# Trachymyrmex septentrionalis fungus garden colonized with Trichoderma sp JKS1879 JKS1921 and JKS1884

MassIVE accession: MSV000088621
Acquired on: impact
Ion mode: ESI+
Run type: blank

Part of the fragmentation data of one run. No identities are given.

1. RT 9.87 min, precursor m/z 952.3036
167.0634 | 12
223.0637 | 12
239.0974 | 12
285.0126 | 15
299.0618 | 13
355.0698 | 14
356.0676 | 18
357.0478 | 11
359.0253 | 15
373.0757 | 15
433.0735 | 29
434.0722 | 20
467.1006 | 19
468.1033 | 17
507.0916 | 15
541.1194 | 100
542.1198 | 31
543.1131 | 38
544.1185 | 21
545.1409 | 13
615.1442 | 21
617.1318 | 13

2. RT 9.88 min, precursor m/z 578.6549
227.1225 | 3
239.2272 | 3
267.2581 | 4
268.3069 | 6
269.2793 | 3
270.3167 | 5
282.3140 | 7
284.3242 | 4
295.2902 | 5
296.3237 | 6
300.3248 | 26
301.3238 | 3
323.3873 | 3
324.3599 | 13
325.3698 | 4
326.3354 | 3
326.3824 | 10
328.3582 | 3
356.3807 | 4
562.6282 | 3
576.6460 | 13
578.6573 | 100

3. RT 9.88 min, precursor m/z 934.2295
149.1395 | 5
285.1191 | 4
360.0377 | 7
594.0375 | 4
788.5585 | 5
929.2570 | 7
930.1066 | 4
930.2412 | 42
931.0656 | 4
931.2285 | 100
932.2250 | 98
934.2181 | 29

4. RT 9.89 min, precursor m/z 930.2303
111.1192 | 7
167.0570 | 15
223.0680 | 18
225.0487 | 11
297.0778 | 13
299.0559 | 11
301.0565 | 15
355.0685 | 55
356.0682 | 22
357.0662 | 38
359.0284 | 12
360.0347 | 7
361.0301 | 13
371.1065 | 9
372.1074 | 12
373.0901 | 7
377.1029 | 7
429.0859 | 10
431.0886 | 16
432.0788 | 8
627.5757 | 7
930.2264 | 100

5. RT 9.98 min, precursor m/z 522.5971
167.0302 | 5
240.1103 | 5
268.2585 | 7
270.3167 | 11
282.2763 | 7
328.3531 | 19
333.1247 | 5
338.3763 | 11
506.2785 | 4
522.5946 | 100

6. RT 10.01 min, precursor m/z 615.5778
167.0504 | 4
176.0931 | 4
236.1489 | 4
346.9684 | 3
392.4340 | 4
612.6135 | 5
615.5788 | 100

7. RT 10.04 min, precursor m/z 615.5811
167.0571 | 39
168.0598 | 25
169.0528 | 23
225.0457 | 15
239.0937 | 69
240.0975 | 37
241.0941 | 33
285.0063 | 37
286.0081 | 28
287.0057 | 63
288.0150 | 16
299.0649 | 37
300.0600 | 41
301.0584 | 52
302.0626 | 18
305.0167 | 22
355.0683 | 43
356.0729 | 66
357.0710 | 89
358.0657 | 56
421.0003 | 28
615.5786 | 100

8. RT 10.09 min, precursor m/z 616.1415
167.0561 | 94
168.0596 | 32
169.0542 | 30
239.0950 | 87
240.0958 | 35
241.0916 | 75
285.0107 | 45
287.0077 | 66
288.0070 | 45
299.0569 | 40
300.0659 | 73
301.0590 | 86
302.0602 | 41
305.0142 | 31
356.0702 | 69
357.0674 | 100
358.0674 | 76
359.0641 | 43
375.0803 | 37
420.9951 | 39
421.9937 | 42
616.1383 | 72

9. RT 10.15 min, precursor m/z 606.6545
221.0826 | 16
239.0961 | 24
267.0023 | 8
267.2669 | 31
281.0548 | 8
282.3137 | 16
284.3268 | 7
285.0099 | 30
296.3304 | 25
299.0592 | 43
300.3210 | 9
323.3301 | 12
324.3299 | 8
339.0443 | 7
344.9765 | 13
352.3899 | 26
355.0674 | 50
373.0820 | 12
415.0387 | 8
418.9903 | 17
590.6696 | 12
606.6578 | 100

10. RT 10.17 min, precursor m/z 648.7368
166.1668 | 4
264.2726 | 3
282.3224 | 4
284.2875 | 3
324.3199 | 5
325.1259 | 3
328.3519 | 5
340.3833 | 7
370.3985 | 3
391.2098 | 3
508.5438 | 3
515.2917 | 3
576.6440 | 3
603.6699 | 3
632.6309 | 3
646.7243 | 7
648.7328 | 100

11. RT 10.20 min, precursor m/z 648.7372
121.1009 | 3
254.2788 | 3
324.3208 | 3
328.3237 | 4
328.3569 | 10
338.3399 | 3
338.3744 | 3
340.3914 | 6
366.2858 | 3
581.4595 | 4
645.3555 | 4
646.7303 | 11
648.7350 | 100

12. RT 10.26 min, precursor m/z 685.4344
685.4358 | 100

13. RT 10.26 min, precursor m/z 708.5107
383.1423 | 4
439.2028 | 17
440.2065 | 5
495.2651 | 92
496.2687 | 29
497.2695 | 7
551.3283 | 100
552.3317 | 35
553.3353 | 7
607.3918 | 73
608.3956 | 28
609.3948 | 6
663.4553 | 42
664.4573 | 19
665.4567 | 4

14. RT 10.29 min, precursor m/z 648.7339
152.1449 | 4
235.2338 | 4
254.2943 | 3
277.1445 | 3
282.3153 | 5
284.3003 | 3
325.3266 | 3
327.1499 | 3
340.3919 | 13
590.6533 | 3
645.5357 | 3
646.7175 | 8
648.7358 | 100

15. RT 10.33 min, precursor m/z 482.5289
124.9972 | 6
198.2261 | 4
199.0011 | 5
243.0301 | 4
255.2299 | 5
282.3111 | 9
300.3215 | 6
310.3452 | 17
311.3427 | 5
312.3642 | 12
328.3564 | 100
329.3586 | 19
330.3613 | 6
338.3792 | 11
356.3851 | 26
357.3954 | 8
358.3916 | 7
394.4218 | 4
423.0021 | 4
426.4044 | 5
436.5019 | 5
438.4688 | 4

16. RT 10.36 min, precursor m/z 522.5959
111.0863 | 7
148.9324 | 5
293.1332 | 5
299.0686 | 4
321.1703 | 4
328.3549 | 7
329.3535 | 7
331.1953 | 5
356.3871 | 12
357.3662 | 5
522.5939 | 100

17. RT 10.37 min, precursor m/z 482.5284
114.1297 | 4
184.1910 | 3
226.0560 | 4
255.0870 | 4
285.3341 | 4
310.3477 | 16
312.3623 | 6
313.3366 | 4
328.3556 | 100
329.3591 | 44
330.3674 | 4
356.3853 | 25
357.3944 | 13
428.0712 | 4
463.3377 | 4

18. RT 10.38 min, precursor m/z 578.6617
268.3043 | 17
270.3169 | 6
281.2945 | 26
282.2804 | 100
284.3306 | 8
295.2956 | 7
296.3336 | 13
297.3321 | 7
299.3085 | 31
300.3275 | 54
301.3279 | 15
323.3311 | 10
324.3382 | 7
324.3651 | 16
326.3741 | 18
338.3665 | 7
352.3954 | 19
384.4230 | 7
519.5259 | 5
562.6252 | 7
575.4164 | 10
576.6469 | 16

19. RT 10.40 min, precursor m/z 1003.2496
223.0649 | 24
225.0489 | 10
285.0108 | 19
299.0624 | 53
300.0594 | 22
301.0593 | 19
355.0711 | 92
356.0705 | 54
357.0682 | 47
358.0702 | 17
359.0290 | 38
360.0291 | 26
361.0276 | 30
371.0987 | 43
372.0988 | 32
373.0919 | 20
429.0855 | 27
430.0886 | 15
431.0836 | 24
445.1222 | 15
446.1193 | 9
1003.2485 | 100

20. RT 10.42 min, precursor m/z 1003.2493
167.0581 | 10
223.0628 | 19
239.0987 | 11
285.0141 | 17
299.0600 | 37
300.0669 | 17
301.0604 | 14
355.0698 | 74
356.0688 | 40
357.0667 | 40
359.0252 | 41
360.0286 | 29
361.0242 | 18
371.0972 | 42
372.0976 | 19
373.0963 | 17
374.0908 | 12
429.0880 | 24
430.0870 | 14
431.0868 | 12
447.1183 | 12
1003.2487 | 100

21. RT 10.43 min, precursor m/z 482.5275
100.1191 | 4
157.0918 | 3
239.0673 | 3
240.2635 | 3
245.0714 | 2
252.2288 | 3
282.3210 | 4
283.3127 | 3
296.8463 | 3
310.3432 | 16
311.3406 | 2
312.3628 | 6
328.3563 | 100
329.3570 | 33
330.3611 | 4
338.3753 | 7
354.4104 | 4
356.3833 | 14
357.3866 | 5
444.2081 | 2
480.2583 | 4
482.5206 | 4

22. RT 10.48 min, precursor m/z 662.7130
136.0603 | 16
282.3227 | 8
300.3185 | 6
352.3978 | 14
358.8691 | 7
461.2628 | 5
468.3689 | 7
495.2611 | 9
622.0238 | 6
662.7204 | 100

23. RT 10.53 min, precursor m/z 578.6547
111.1190 | 3
239.2334 | 9
267.2681 | 9
268.2985 | 8
270.3147 | 12
281.2991 | 5
282.2773 | 6
282.3151 | 5
285.3409 | 3
296.3324 | 17
299.3047 | 6
300.3242 | 49
301.3324 | 5
310.3102 | 3
324.3594 | 19
326.3715 | 6
352.3929 | 4
353.3833 | 3
562.6368 | 7
575.4498 | 4
576.6408 | 19
578.6589 | 100

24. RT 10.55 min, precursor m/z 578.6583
179.1086 | 3
267.2711 | 8
268.2975 | 7
270.3230 | 4
282.2722 | 4
282.3034 | 4
295.2961 | 5
296.3347 | 6
297.3387 | 4
300.3247 | 42
301.3301 | 5
324.3586 | 10
325.3689 | 8
326.3759 | 12
327.3794 | 3
328.3581 | 4
340.3632 | 4
352.3910 | 5
353.4012 | 3
562.6448 | 4
576.6418 | 10
578.6577 | 100

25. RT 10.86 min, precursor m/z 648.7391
167.0513 | 3
167.1877 | 3
271.2580 | 3
328.3583 | 6
329.3651 | 3
340.3505 | 4
340.3945 | 6
356.3903 | 3
590.6696 | 3
609.6649 | 3
646.7341 | 13
646.7929 | 4
648.7336 | 100

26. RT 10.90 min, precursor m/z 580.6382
268.3007 | 11
269.3007 | 3
270.3141 | 7
282.2713 | 3
282.2955 | 4
282.3211 | 6
296.3287 | 10
297.3291 | 4
300.3243 | 61
301.3287 | 12
302.3458 | 4
310.3480 | 4
311.3543 | 3
324.3642 | 13
325.3630 | 3
340.3846 | 3
352.3900 | 7
408.4143 | 3
562.6179 | 6
577.6438 | 3
578.6573 | 100
580.6362 | 55

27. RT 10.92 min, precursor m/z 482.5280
244.2658 | 3
310.3437 | 11
312.3629 | 2
328.3557 | 100
329.3606 | 15
339.3747 | 3
352.3752 | 3
356.3914 | 10
357.3890 | 3

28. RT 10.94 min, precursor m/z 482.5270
97.1072 | 2
128.1508 | 2
217.0717 | 2
244.2625 | 9
310.3445 | 13
312.3788 | 3
328.3564 | 100
329.3615 | 22
330.3616 | 3
338.3741 | 4
356.3869 | 7
357.3963 | 5

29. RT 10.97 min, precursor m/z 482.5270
106.9709 | 3
231.0961 | 2
244.2655 | 3
270.3363 | 3
310.3467 | 8
312.3679 | 4
328.3561 | 100
329.3611 | 11
356.3907 | 17
357.3952 | 4
358.3990 | 4

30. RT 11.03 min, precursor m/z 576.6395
267.2615 | 44
268.3076 | 53
270.3153 | 34
282.3171 | 100
284.3325 | 41
285.3330 | 29
295.3093 | 46
296.3432 | 43
297.1306 | 37
300.0424 | 33
300.3210 | 83
326.3806 | 73
340.3863 | 33
352.1807 | 29
354.3696 | 46
464.2463 | 34
499.2564 | 32
562.6318 | 31

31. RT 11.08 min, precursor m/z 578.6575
153.0936 | 3
268.3141 | 3
270.1006 | 3
270.3144 | 5
271.3204 | 4
282.3162 | 5
284.3355 | 5
296.3327 | 7
300.3265 | 51
301.3279 | 6
312.3575 | 3
324.3604 | 6
326.3831 | 5
338.3850 | 3
340.3920 | 4
352.3892 | 8
353.3882 | 3
373.1832 | 3
562.6282 | 6
563.6301 | 3
576.6584 | 10
578.6537 | 100

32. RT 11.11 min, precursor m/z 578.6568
111.1198 | 3
258.2765 | 3
267.2690 | 3
268.3020 | 6
270.3153 | 12
272.3066 | 4
283.3228 | 3
284.3287 | 3
296.3256 | 6
296.9623 | 2
300.3257 | 37
301.3227 | 6
309.1233 | 3
324.3574 | 6
325.3621 | 6
326.3803 | 6
352.3879 | 7
356.3856 | 5
475.2385 | 3
562.6276 | 7
576.6498 | 10
578.6586 | 100

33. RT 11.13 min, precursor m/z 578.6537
254.2891 | 3
267.2646 | 5
268.2986 | 11
270.3164 | 9
295.3014 | 2
296.3325 | 4
297.3274 | 3
298.3435 | 3
300.3267 | 58
301.3329 | 5
311.3398 | 2
324.3624 | 8
326.3672 | 3
326.3866 | 4
328.3229 | 3
352.4079 | 4
561.0665 | 2
562.6246 | 3
576.6441 | 6
578.6579 | 100

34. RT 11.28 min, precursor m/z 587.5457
135.0338 | 17
153.0278 | 20
196.1264 | 17
284.3272 | 18
303.2341 | 15
340.3961 | 41
393.1800 | 22
488.9564 | 15
557.2070 | 18
587.5430 | 100

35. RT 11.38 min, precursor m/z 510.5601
254.2863 | 3
256.2633 | 5
283.2635 | 2
338.3764 | 15
339.3798 | 2
340.3915 | 5
356.3875 | 100
357.3918 | 18
358.3790 | 3
508.5791 | 4

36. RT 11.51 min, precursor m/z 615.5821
123.0470 | 5
226.9459 | 4
282.2967 | 4
296.3357 | 7
312.3147 | 5
553.0076 | 4
613.6381 | 4
615.5803 | 100

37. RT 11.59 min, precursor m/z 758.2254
167.0565 | 43
225.0440 | 29
239.0948 | 49
240.0992 | 14
281.0533 | 14
285.0057 | 12
299.0621 | 100
300.0605 | 38
301.0565 | 11
344.9737 | 15
355.0677 | 14
356.0723 | 11
359.0280 | 47
360.0249 | 26
361.0264 | 12
415.0337 | 28
416.0320 | 10
417.0341 | 10
429.0849 | 20
431.0842 | 12
503.1094 | 19
504.1081 | 11

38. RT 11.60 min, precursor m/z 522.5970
282.3177 | 12
300.3022 | 5
328.3556 | 26
356.3855 | 9
370.4055 | 7
481.2778 | 5
520.5840 | 5
522.5940 | 100

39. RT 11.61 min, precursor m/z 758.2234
149.0494 | 16
167.0570 | 58
221.0850 | 8
225.0443 | 31
239.0967 | 57
240.0982 | 9
281.0503 | 16
285.0085 | 11
299.0612 | 100
300.0652 | 32
301.0588 | 17
344.9741 | 13
355.0660 | 36
356.0652 | 14
359.0280 | 66
360.0338 | 16
361.0243 | 19
415.0352 | 28
416.0383 | 14
429.0932 | 21
430.0930 | 8
503.1073 | 11

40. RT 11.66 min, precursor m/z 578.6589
135.9785 | 3
191.0625 | 3
216.2336 | 3
268.3197 | 3
270.3193 | 5
282.3181 | 4
284.3279 | 4
295.2995 | 3
296.3310 | 16
300.3253 | 49
301.3371 | 9
323.3316 | 5
324.3575 | 7
326.3741 | 4
327.3831 | 6
352.4034 | 3
530.2147 | 3
562.6309 | 4
563.6373 | 3
575.4101 | 5
576.6480 | 19
578.6573 | 100

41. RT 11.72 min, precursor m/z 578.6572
102.1321 | 4
195.0990 | 4
267.2564 | 7
268.2961 | 18
270.3125 | 11
272.2997 | 3
282.3134 | 4
285.3369 | 4
295.2986 | 7
296.3350 | 7
297.3369 | 4
300.3261 | 97
301.3239 | 5
324.3631 | 14
326.3719 | 6
356.3876 | 8
404.9787 | 4
562.6437 | 7
571.8994 | 4
575.3193 | 4
576.6484 | 19
578.6578 | 100

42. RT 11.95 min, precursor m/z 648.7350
133.9764 | 4
150.0707 | 4
270.3156 | 4
322.3514 | 3
328.3506 | 10
329.3607 | 5
339.3870 | 3
340.3938 | 12
366.3821 | 3
379.2290 | 3
487.9719 | 3
646.4979 | 4
646.7226 | 11
647.1626 | 4
648.7354 | 100

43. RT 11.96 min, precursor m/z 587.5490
189.0186 | 10
190.9705 | 10
193.1956 | 10
237.0898 | 10
282.3094 | 10
283.2760 | 10
296.3236 | 9
301.3298 | 10
383.0223 | 13
409.0032 | 10
587.5453 | 100

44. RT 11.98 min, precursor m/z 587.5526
193.1329 | 12
234.0533 | 13
282.1432 | 11
284.2775 | 14
292.2798 | 13
340.3908 | 22
451.3368 | 14
454.3125 | 13
587.5453 | 100

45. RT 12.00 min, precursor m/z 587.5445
142.9445 | 12
270.3113 | 10
297.3378 | 10
312.3036 | 14
315.1931 | 11
351.1841 | 12
505.5539 | 10
584.2883 | 10
584.5904 | 9
585.5743 | 9
585.6155 | 10
587.5489 | 100

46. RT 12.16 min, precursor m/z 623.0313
269.9367 | 6
287.9521 | 8
290.9314 | 8
331.9550 | 11
333.9489 | 6
351.9566 | 11
352.9459 | 5
353.9553 | 12
393.9698 | 35
413.9717 | 11
415.9718 | 15
455.9852 | 24
457.9822 | 10
475.9933 | 26
477.9913 | 44
478.9938 | 8
540.0065 | 100
541.0100 | 12
558.0155 | 33
559.0150 | 6
620.7073 | 58
623.0303 | 96

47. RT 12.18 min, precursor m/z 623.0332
226.9560 | 5
269.9369 | 5
290.9294 | 8
291.9379 | 5
331.9549 | 12
351.9598 | 9
353.9596 | 9
373.9669 | 6
393.9732 | 26
413.9750 | 12
415.9729 | 21
455.9888 | 21
457.9866 | 6
475.9936 | 21
477.9871 | 45
478.9860 | 7
496.0054 | 5
540.0054 | 98
541.0074 | 14
558.0175 | 30
620.7057 | 30
623.0327 | 100

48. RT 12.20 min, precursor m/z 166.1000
95.0637 | 3
97.0826 | 4
98.0727 | 3
107.0649 | 19
108.0541 | 5
108.0739 | 5
108.0855 | 5
109.0817 | 4
122.0693 | 4
122.0867 | 3
123.0957 | 8
124.0903 | 100
125.0748 | 5
125.0947 | 15
126.0930 | 3
135.0856 | 4
147.0956 | 6
148.0874 | 5
149.0616 | 4
149.0813 | 3
150.0780 | 3
164.1262 | 6

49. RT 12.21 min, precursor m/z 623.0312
158.9671 | 8
216.9235 | 13
226.9506 | 17
287.9445 | 7
288.9335 | 6
289.9415 | 8
290.9290 | 8
331.9531 | 9
351.9588 | 8
393.9712 | 22
413.9742 | 21
415.9713 | 17
455.9890 | 25
457.9905 | 7
475.9943 | 28
477.9930 | 24
478.9891 | 8
540.0046 | 100
541.0082 | 12
558.0157 | 32
620.7090 | 31
623.0325 | 97

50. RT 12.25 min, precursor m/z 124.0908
106.0710 | 8
107.0656 | 15
108.0675 | 4
122.1118 | 3
124.0909 | 100

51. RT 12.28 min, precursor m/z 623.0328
216.9228 | 6
226.9526 | 9
245.9349 | 5
269.9314 | 6
289.9442 | 8
291.9323 | 4
329.9596 | 5
331.9521 | 12
351.9600 | 8
353.9569 | 5
393.9693 | 22
411.9781 | 6
413.9754 | 15
415.9727 | 18
455.9881 | 18
475.9941 | 17
477.9906 | 33
540.0059 | 95
541.0091 | 11
558.0182 | 33
620.7081 | 5
623.0332 | 100

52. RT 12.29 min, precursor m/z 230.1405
107.0651 | 17
108.0681 | 4
121.0731 | 2
122.9769 | 2
124.0908 | 33
125.0758 | 2
125.0923 | 4
131.0624 | 2
135.0802 | 3
148.0907 | 46
149.0868 | 25
150.0809 | 5
171.0861 | 2
172.0888 | 11
173.0852 | 2
174.0910 | 3
189.1168 | 23
190.1127 | 2
191.1046 | 2
213.1189 | 2
214.0992 | 3
230.1393 | 100

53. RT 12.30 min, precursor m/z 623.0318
216.9241 | 5
245.9352 | 6
267.9427 | 4
289.9425 | 6
331.9537 | 16
333.9539 | 5
351.9633 | 7
353.9582 | 5
373.9675 | 4
393.9726 | 22
395.9650 | 7
413.9779 | 13
415.9718 | 14
455.9874 | 17
457.9847 | 5
475.9900 | 23
477.9886 | 38
540.0069 | 93
541.0067 | 11
558.0170 | 27
620.7080 | 7
623.0317 | 100

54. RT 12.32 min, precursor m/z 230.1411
107.0664 | 20
108.0685 | 2
109.0809 | 2
113.9461 | 2
124.0925 | 31
125.0950 | 3
131.0656 | 4
145.0777 | 2
148.0893 | 14
149.0860 | 22
158.0787 | 2
171.0784 | 1
172.0873 | 13
173.0649 | 2
173.0999 | 2
186.1721 | 1
189.1142 | 18
190.1141 | 2
191.0917 | 2
211.1252 | 2
213.1170 | 2
230.1418 | 100

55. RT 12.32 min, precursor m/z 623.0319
248.9831 | 6
269.9388 | 6
289.9424 | 9
290.9294 | 6
292.9203 | 5
331.9547 | 14
333.9451 | 7
351.9588 | 9
353.9557 | 7
393.9696 | 29
395.9651 | 5
413.9767 | 16
415.9721 | 17
455.9863 | 25
457.9802 | 9
475.9950 | 20
477.9883 | 42
478.9903 | 5
540.0061 | 96
541.0032 | 13
558.0164 | 38
623.0344 | 100

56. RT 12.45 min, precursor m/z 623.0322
287.9510 | 4
289.9428 | 6
290.9315 | 4
291.9375 | 5
329.9618 | 4
331.9542 | 11
351.9600 | 9
353.9550 | 5
373.9629 | 4
393.9696 | 19
395.9661 | 6
413.9773 | 16
415.9737 | 15
455.9865 | 20
457.9845 | 6
475.9942 | 25
477.9904 | 35
478.9884 | 5
540.0054 | 93
541.0091 | 11
558.0165 | 35
623.0325 | 100

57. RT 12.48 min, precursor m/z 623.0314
287.9488 | 4
289.9452 | 4
290.9262 | 4
331.9539 | 9
333.9505 | 4
351.9603 | 7
353.9574 | 5
373.9649 | 5
393.9705 | 19
395.9688 | 4
413.9781 | 11
415.9725 | 15
455.9864 | 17
457.9857 | 5
475.9929 | 18
477.9889 | 35
478.9904 | 5
540.0056 | 92
541.0096 | 11
558.0167 | 31
623.0327 | 100

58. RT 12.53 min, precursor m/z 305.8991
122.0905 | 8
133.9808 | 7
172.8525 | 8
175.9869 | 6
190.8757 | 7
198.8985 | 18
200.8645 | 9
202.8768 | 7
208.8793 | 20
210.8575 | 6
212.2355 | 8
215.9106 | 20
224.9016 | 14
225.9069 | 11
226.8968 | 100
227.8973 | 8
230.8913 | 9
235.8912 | 7
251.8931 | 6
253.9060 | 13
254.8868 | 12
282.8896 | 8

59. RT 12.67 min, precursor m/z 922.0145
134.9966 | 5
239.2316 | 4
246.8790 | 4
286.8804 | 4
302.1449 | 4
444.1103 | 4
445.8066 | 4
543.3476 | 4
576.9416 | 4
614.3245 | 6
622.0381 | 23
630.3317 | 4
686.3920 | 4
705.9807 | 11
720.3423 | 5
724.0051 | 7
736.0626 | 5
743.5176 | 6
771.6906 | 5
775.0015 | 4
805.3983 | 5
922.0115 | 100

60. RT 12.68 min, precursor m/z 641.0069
145.0292 | 10
153.0113 | 9
177.1134 | 9
209.9804 | 9
250.9389 | 9
252.0777 | 8
264.9438 | 11
289.8305 | 11
392.3148 | 11
448.8539 | 11
455.9760 | 10
535.7420 | 13
540.0016 | 10
545.7888 | 9
561.3029 | 13
562.0113 | 10
562.6967 | 9
582.0071 | 17
602.0238 | 100
603.0175 | 8
622.0417 | 13
631.0659 | 9

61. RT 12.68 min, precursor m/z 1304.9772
304.9510 | 4
622.0318 | 27
623.0345 | 4
683.3477 | 4
683.9482 | 10
684.9459 | 5
685.9464 | 7
701.9633 | 100
702.9673 | 17
703.8825 | 5
703.9613 | 33
704.9634 | 6
705.9879 | 6
711.9596 | 13
739.9513 | 6
740.9825 | 5
842.0004 | 4
855.6061 | 4
863.1019 | 5
880.6774 | 4
949.1704 | 4
1304.9866 | 23

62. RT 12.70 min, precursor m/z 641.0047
149.9449 | 7
194.9509 | 7
238.8217 | 7
242.9435 | 8
248.9158 | 6
250.9445 | 7
268.9472 | 6
282.8795 | 8
417.0500 | 7
419.7778 | 6
498.0087 | 9
503.1537 | 8
527.7273 | 8
540.0036 | 13
555.1630 | 8
582.0258 | 13
602.0192 | 100
603.0178 | 14
614.7278 | 9
622.0385 | 14
630.9554 | 10
641.0069 | 27

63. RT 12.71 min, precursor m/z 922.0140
172.9841 | 4
250.9438 | 4
255.2067 | 4
325.8312 | 4
465.1153 | 4
540.2214 | 4
566.9439 | 4
591.1830 | 6
614.6511 | 4
622.0252 | 23
623.0366 | 5
658.3948 | 5
705.9861 | 8
724.0284 | 5
811.8293 | 4
830.6705 | 4
832.0557 | 4
835.3083 | 6
871.2563 | 4
922.0087 | 100
